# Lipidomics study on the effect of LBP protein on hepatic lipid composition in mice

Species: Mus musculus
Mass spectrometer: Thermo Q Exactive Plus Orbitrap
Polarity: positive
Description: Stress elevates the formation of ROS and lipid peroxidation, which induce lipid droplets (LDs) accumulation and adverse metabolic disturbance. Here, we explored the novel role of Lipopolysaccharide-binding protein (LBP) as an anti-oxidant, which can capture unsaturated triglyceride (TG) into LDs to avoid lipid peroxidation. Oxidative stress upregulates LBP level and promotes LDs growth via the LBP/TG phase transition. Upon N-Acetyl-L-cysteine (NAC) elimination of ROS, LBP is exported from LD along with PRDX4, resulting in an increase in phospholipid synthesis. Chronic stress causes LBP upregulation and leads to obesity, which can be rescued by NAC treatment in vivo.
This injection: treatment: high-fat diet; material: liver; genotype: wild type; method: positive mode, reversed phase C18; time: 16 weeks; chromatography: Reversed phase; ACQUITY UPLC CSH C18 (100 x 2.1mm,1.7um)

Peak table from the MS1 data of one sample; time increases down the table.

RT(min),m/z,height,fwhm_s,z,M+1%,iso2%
10.81,298.2753,5.9e4,39,-,-,-
10.81,274.1661,5.8e4,40,-,-,-
10.83,452.4846,5.4e5,7,1,30,-
10.83,892.3027,1.6e5,6,-,-,-
10.86,1253.8164,1.8e5,11,1,71,-
10.86,768.5932,1.2e5,6,-,-,-
10.88,1275.7976,1.0e5,6,-,-,-
10.90,679.4742,5.6e5,7,-,-,-
10.90,1072.3146,5.3e5,7,1,106,101
10.90,1100.3271,2.2e5,4,-,-,-
10.90,1099.3256,2.0e5,4,-,-,-
10.90,1237.8221,1.5e5,6,1,56,-
10.90,722.5104,5.8e4,6,-,-,-
10.93,508.5845,4.7e5,7,1,39,-
10.93,681.4888,1.8e5,10,1,42,-
10.93,688.5941,8.0e4,14,-,-,-
10.93,434.8545,5.8e4,29,-,-,-
10.93,636.5543,5.6e4,6,-,-,-
10.93,418.8818,5.4e4,27,-,-,-
10.93,300.8968,5.0e4,27,-,-,-
10.95,660.5594,3.8e5,7,1,41,-
10.95,331.1620,5.5e4,27,-,-,-
10.95,600.4718,4.7e4,27,-,-,-
10.97,796.6257,5.8e5,7,1,45,-
10.97,705.4899,3.9e5,7,1,52,-
10.97,220.9357,2.4e5,278,-,-,-
10.97,778.5789,2.3e5,11,1,54,26
10.97,772.6243,1.6e5,7,1,43,-
10.97,712.5920,1.4e5,8,1,45,-
10.97,464.3761,7.2e4,20,-,-,-
10.97,294.8797,6.3e4,25,-,-,-
11.00,804.5553,5.5e4,6,-,-,-
11.00,310.8523,5.1e4,21,-,-,-
11.00,300.2183,4.7e4,24,-,-,-
11.00,275.2789,4.6e4,27,-,-,-
11.02,816.5557,3.9e5,7,1,58,-
11.02,838.5393,1.9e5,7,-,-,-
11.02,774.3216,1.9e5,7,-,-,-
11.02,822.6026,1.1e5,6,-,-,-
11.02,478.3916,9.0e4,20,-,-,-
11.02,372.8836,8.5e4,29,-,-,-
11.02,492.4074,7.5e4,68,-,-,-
11.02,791.3490,7.3e4,6,-,-,-
11.02,311.1277,6.8e4,25,-,-,-
11.02,520.3358,4.7e4,25,-,-,-
11.02,469.3316,4.6e4,25,-,-,-
11.04,452.4849,2.4e5,7,1,34,-
11.04,441.2998,1.3e5,42,-,-,-
11.04,627.5001,1.2e5,7,1,60,-
11.04,397.2968,4.7e4,18,-,-,-
11.07,862.6367,7.3e5,7,1,52,18
11.07,792.5560,5.1e5,7,1,46,-
11.07,814.5375,2.2e5,6,1,52,-
11.07,860.6185,1.9e5,6,1,65,-
11.07,884.6190,8.3e4,6,-,-,-
11.09,661.4690,7.3e4,22,-,-,-
11.09,430.9160,7.0e4,28,-,-,-
11.09,815.6486,5.3e4,7,-,-,-
11.12,550.6315,4.6e5,10,1,39,-
11.12,732.5574,9.9e4,10,-,-,-
11.12,272.9458,6.9e4,27,-,-,-
11.12,261.1324,6.0e4,24,-,-,-
11.12,340.2855,5.6e4,98,-,-,-
11.12,383.3177,5.4e4,13,-,-,-
11.12,317.1464,5.1e4,22,-,-,-
11.12,368.8852,4.8e4,21,-,-,-
11.12,232.9092,4.8e4,28,-,-,-
11.12,721.5112,4.8e4,11,-,-,-
11.12,239.2261,4.6e4,12,-,-,-
11.12,439.3827,4.6e4,18,-,-,-
11.14,774.5451,6.8e5,7,1,47,-
11.14,702.5468,3.4e5,6,1,37,-
11.14,796.5272,2.8e5,7,1,56,-
11.14,724.5301,7.1e4,6,-,-,-
11.14,246.2441,6.1e4,25,-,-,-
11.14,408.3704,5.9e4,28,-,-,-
11.16,782.5734,5.7e5,8,1,54,-
11.16,778.5786,2.2e5,7,1,57,-
11.16,772.6249,1.9e5,7,1,42,-
11.16,804.5554,1.6e5,6,-,-,-
11.16,282.9065,5.5e4,25,-,-,-
11.16,294.8674,5.2e4,27,-,-,-
11.16,800.5607,5.2e4,13,-,-,-
11.16,205.1598,5.0e4,28,-,-,-
11.16,600.5238,4.6e4,21,-,-,-
11.18,207.1755,5.6e4,28,-,-,-
11.18,362.8674,5.2e4,25,-,-,-
11.21,362.9279,7.0e4,28,-,-,-
11.23,563.4676,8.9e4,6,-,-,-
11.25,852.5745,1.4e5,7,1,52,-
11.28,784.5873,7.1e5,7,1,44,-
11.28,819.6008,1.5e5,11,-,-,-
11.28,900.8060,6.1e4,29,-,-,-
11.28,898.7381,4.6e4,14,-,-,-
11.30,655.4739,7.1e5,7,1,39,-
11.30,1470.9110,7.0e5,7,1,78,37
11.30,768.9328,4.1e5,8,2,79,-
11.30,807.6396,3.4e5,7,1,50,-
11.30,1487.9372,1.7e5,7,1,81,-
11.30,219.1391,5.8e4,31,-,-,-
11.30,233.2276,5.6e4,29,-,-,-
11.30,323.2231,5.1e4,96,-,-,-
11.32,681.4890,8.1e5,7,1,45,-
11.32,1492.8928,5.0e5,7,1,86,45
11.32,584.5276,4.9e5,7,1,39,-
11.32,1231.7205,1.2e5,8,1,92,-
11.32,826.6360,1.0e5,6,-,-,-
11.32,532.4235,5.9e4,35,-,-,-
11.32,285.1710,5.6e4,107,-,-,-
11.32,299.1867,5.5e4,76,-,-,-
11.32,271.1552,5.3e4,111,-,-,-
11.32,255.1239,5.1e4,97,-,-,-
11.32,310.2108,4.8e4,40,-,-,-
11.32,265.1446,4.8e4,31,-,-,-
11.35,688.5921,4.0e5,7,1,49,-
11.35,1204.7821,3.9e5,10,1,62,27
11.35,1209.7382,3.3e5,8,1,70,-
11.35,868.5610,2.7e5,7,1,59,28
11.35,1187.7550,2.5e5,10,1,71,30
11.35,605.4570,2.3e5,7,-,-,-
11.35,895.5806,2.1e5,7,-,-,-
11.35,849.6121,1.8e5,8,-,-,-
11.35,599.5068,1.8e5,10,-,-,-
11.35,846.6732,1.8e5,7,-,-,-
11.35,888.5451,1.7e5,7,1,42,-
11.35,754.5788,1.7e5,7,1,56,-
11.35,414.2886,1.4e5,4,-,-,-
11.35,301.5486,1.3e5,10,-,-,-
11.35,956.5317,1.3e5,7,-,-,-
11.35,1008.5475,1.1e5,5,-,-,-
11.35,1024.5223,9.5e4,5,-,-,-
11.35,613.5629,9.3e4,54,-,-,-
11.35,328.2588,8.4e4,116,-,-,-
11.35,267.1603,8.1e4,323,-,-,-
11.35,257.1395,7.9e4,340,-,-,-
11.35,519.4112,7.3e4,94,-,-,-
11.35,256.2364,5.8e4,26,-,-,-
11.35,467.3754,5.4e4,54,-,-,-
11.35,427.3805,5.3e4,17,-,-,-
11.35,260.1506,5.1e4,98,-,-,-
11.37,826.5756,8.8e5,7,1,59,20
11.37,811.1036,3.8e5,7,-,-,-
11.37,946.5770,3.2e5,7,1,64,-
11.37,872.5717,2.8e5,7,1,62,-
11.37,940.5605,2.1e5,7,-,-,-
11.37,930.5524,2.0e5,8,-,-,-
11.37,908.5733,1.9e5,5,-,-,-
11.37,301.5447,1.8e5,8,-,-,-
11.37,847.6730,1.7e5,7,-,-,-
11.37,730.5785,1.5e5,7,-,-,-
11.37,1502.9358,1.4e5,5,-,-,-
11.37,832.6570,1.2e5,5,-,-,-
11.37,413.7871,1.1e5,7,-,-,-
11.37,780.5956,1.1e5,5,-,-,-
11.37,345.2651,7.9e4,65,-,-,-
11.37,272.2315,7.3e4,98,-,-,-
11.37,283.2837,6.9e4,33,-,-,-
11.37,530.4442,6.7e4,20,-,-,-
11.37,373.9647,6.5e4,47,-,-,-
11.37,202.1083,6.4e4,34,-,-,-
11.37,411.3124,6.2e4,41,-,-,-
11.37,532.3874,6.1e4,33,-,-,-
11.37,207.1026,6.0e4,37,-,-,-
11.37,905.8388,5.6e4,26,-,-,-
11.37,239.1500,5.5e4,43,-,-,-
11.37,324.2182,5.5e4,39,-,-,-
11.37,201.1131,5.5e4,48,-,-,-
11.37,251.1290,4.9e4,37,-,-,-
11.37,205.1234,4.9e4,97,-,-,-
11.39,860.6181,3.7e5,7,-,-,-
11.39,691.5306,3.7e5,7,1,53,-
11.39,686.5753,2.7e5,7,1,58,-
11.39,728.5618,2.4e5,7,1,42,-
11.39,311.2593,2.4e5,102,-,-,-
11.39,818.5679,2.3e5,7,-,-,-
11.39,864.6510,1.8e5,7,1,50,-
11.39,821.5920,1.5e5,5,-,-,-
11.39,707.5042,1.2e5,12,-,-,-
11.39,350.2557,8.1e4,66,-,-,-
11.39,227.1653,6.3e4,47,-,-,-
11.39,344.2811,5.2e4,97,-,-,-
11.39,339.2543,5.1e4,43,-,-,-
11.39,340.2949,4.6e4,15,-,-,-
11.41,833.6550,3.1e5,7,1,50,-
11.41,848.7738,7.4e4,30,-,-,-
11.41,345.8991,6.7e4,98,-,-,-
11.41,658.5153,6.6e4,43,-,-,-
11.41,699.2599,5.8e4,8,-,-,-
11.41,901.8067,5.1e4,11,-,-,-
11.44,770.5731,1.6e5,6,-,-,-
11.44,853.7289,9.7e4,7,-,-,-
11.44,895.7194,7.9e4,25,-,-,-
11.44,879.8224,7.0e4,10,-,-,-
11.44,877.7293,6.2e4,33,-,-,-
11.48,807.6395,3.1e5,7,-,-,-
11.48,466.5007,2.1e5,7,-,-,-
11.51,440.8716,7.5e4,96,-,-,-
11.53,362.8674,6.1e4,57,-,-,-
11.55,639.5771,5.9e5,8,1,26,-
11.55,575.5060,5.4e5,8,1,36,-
